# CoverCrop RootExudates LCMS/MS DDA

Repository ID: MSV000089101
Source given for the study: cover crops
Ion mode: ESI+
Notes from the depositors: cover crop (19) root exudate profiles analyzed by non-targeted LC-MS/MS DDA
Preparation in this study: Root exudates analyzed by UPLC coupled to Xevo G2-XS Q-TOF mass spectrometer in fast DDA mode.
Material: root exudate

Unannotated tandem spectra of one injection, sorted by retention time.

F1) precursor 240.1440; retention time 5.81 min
#peak_mz,Relative
184.112,204
185.118,72
196.114,243
197.118,103
198.128,43
210.128,999
211.135,309
224.143,525
225.151,804
226.155,66

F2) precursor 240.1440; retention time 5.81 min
#peak_mz,Relative
184.112,245
185.120,59
196.112,204
196.122,73
197.120,47
210.128,999
211.135,349
224.144,478
225.151,687
226.155,85

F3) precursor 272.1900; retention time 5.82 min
#peak_mz,Relative
100.076,999
119.087,116
128.051,78
146.060,166
155.053,153
160.091,78
160.099,145
162.129,102
173.119,54
184.052,58

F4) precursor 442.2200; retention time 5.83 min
#peak_mz,Relative
114.089,874
114.096,999
115.093,395
210.155,288
213.174,296
228.161,449
255.129,369
263.225,398
295.144,347
424.239,297

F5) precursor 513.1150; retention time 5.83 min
#peak_mz,Relative
277.068,11
365.120,999
366.125,113

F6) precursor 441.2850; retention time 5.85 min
#peak_mz,Relative
114.092,999
126.093,62
155.129,73
212.176,143
228.156,72
228.166,111
309.265,64
341.242,86
378.310,63
379.296,63

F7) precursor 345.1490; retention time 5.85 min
#peak_mz,Relative
123.049,185
151.051,999
152.028,565
152.039,230
169.057,352
169.065,289
186.130,201
245.169,223
301.194,163
305.127,247

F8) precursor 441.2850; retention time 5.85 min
#peak_mz,Relative
114.092,999
155.134,70
182.159,62
196.168,138
209.165,77
210.148,99
228.162,154
323.231,48
341.254,48
379.305,75

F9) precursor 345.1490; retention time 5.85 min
#peak_mz,Relative
134.093,278
151.050,356
152.036,999
169.054,314
182.123,402
245.176,477
246.157,327
263.173,347
263.184,323
328.173,287

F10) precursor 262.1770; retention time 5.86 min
#peak_mz,Relative
91.055,299
93.070,491
98.097,999
105.068,80
116.063,83
121.064,101
121.102,620
131.086,983
149.097,343
189.127,140

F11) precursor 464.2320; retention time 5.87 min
#peak_mz,Relative
114.090,999
128.080,759
148.127,580
215.055,862
242.099,544
282.245,985
300.177,772
381.815,603
405.213,559
442.804,801

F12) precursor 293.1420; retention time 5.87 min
#peak_mz,Relative
123.091,308
131.086,372
135.085,338
145.108,346
155.069,895
175.124,296
209.121,503
235.127,999
235.138,602
239.226,329

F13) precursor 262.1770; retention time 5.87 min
#peak_mz,Relative
91.054,238
93.071,512
98.097,931
105.070,69
119.086,68
121.101,413
131.086,999
132.087,67
149.097,406
189.129,107

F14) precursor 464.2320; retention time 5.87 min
#peak_mz,Relative
114.090,740
175.060,457
213.192,407
215.067,390
298.172,395
300.145,446
300.188,999
368.746,604
405.171,621
447.202,548

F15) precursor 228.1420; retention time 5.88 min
#peak_mz,Relative
170.094,47
171.102,164
184.113,322
185.120,540
198.125,215
198.135,84
199.136,999
200.135,52
200.151,65
213.153,483

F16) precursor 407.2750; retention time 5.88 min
#peak_mz,Relative
110.068,99
114.091,999
148.117,87
196.167,299
210.149,203
213.198,101
220.186,88
227.172,120
266.213,105
276.728,165

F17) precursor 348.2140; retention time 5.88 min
#peak_mz,Relative
121.101,554
131.087,470
149.095,611
166.123,688
184.136,999
220.171,723
266.171,225
302.248,888
320.262,192
330.247,305

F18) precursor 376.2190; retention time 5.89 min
#peak_mz,Relative
93.071,101
121.102,103
131.087,176
138.092,127
149.096,198
166.122,157
194.114,279
194.121,686
212.130,999
376.221,117

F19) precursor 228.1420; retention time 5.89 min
#peak_mz,Relative
155.095,71
170.100,74
171.103,100
184.106,97
184.115,262
185.120,374
198.129,268
199.137,999
200.143,146
213.152,276

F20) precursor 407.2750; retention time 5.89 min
#peak_mz,Relative
100.111,199
114.092,999
196.167,134
210.151,133
213.199,154
220.183,144
227.176,197
228.165,155
270.147,142
279.215,142

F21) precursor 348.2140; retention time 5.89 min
#peak_mz,Relative
121.103,311
131.087,249
149.098,323
166.120,316
184.134,642
220.169,900
248.166,420
266.175,277
302.248,999
330.247,346

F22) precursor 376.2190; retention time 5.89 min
#peak_mz,Relative
96.045,162
121.106,475
131.084,166
149.095,316
194.116,582
194.125,343
194.157,204
212.128,999
212.185,227
376.220,333

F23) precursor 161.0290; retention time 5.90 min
#peak_mz,Relative
77.039,596
78.045,37
79.055,339
89.040,38
91.054,434
103.054,427
105.070,576
115.054,999
116.060,127
117.072,31

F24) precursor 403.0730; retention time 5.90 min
#peak_mz,Relative
149.024,750
149.094,30
171.005,234
207.066,778
208.070,134
222.152,44
229.048,999
230.053,67
240.161,103
331.216,34

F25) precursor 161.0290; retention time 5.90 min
#peak_mz,Relative
77.039,672
78.044,34
79.055,434
89.043,34
91.054,475
103.055,451
104.061,43
105.070,595
115.054,999
116.060,144

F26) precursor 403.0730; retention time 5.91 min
#peak_mz,Relative
149.023,660
149.097,37
171.005,246
185.061,39
207.065,702
208.068,40
229.047,999
230.049,92
240.163,45
331.217,31

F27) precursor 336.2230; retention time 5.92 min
#peak_mz,Relative
91.054,18
93.070,21
95.087,20
109.101,187
119.086,32
137.098,49
154.122,999
155.124,53
172.133,791
173.135,33

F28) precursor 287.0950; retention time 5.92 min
#peak_mz,Relative
106.051,108
124.110,999
124.117,573
133.076,102
134.114,94
173.095,103
196.104,83
213.177,82
228.113,134
242.185,72

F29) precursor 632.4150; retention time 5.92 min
#peak_mz,Relative
181.095,779
335.129,609
435.297,719
551.759,609
569.344,680
619.496,639
624.398,620
628.432,999

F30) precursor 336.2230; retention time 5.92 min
#peak_mz,Relative
93.069,20
109.066,16
109.102,175
119.085,42
136.113,28
137.096,55
154.123,999
155.125,62
172.133,764
173.137,50
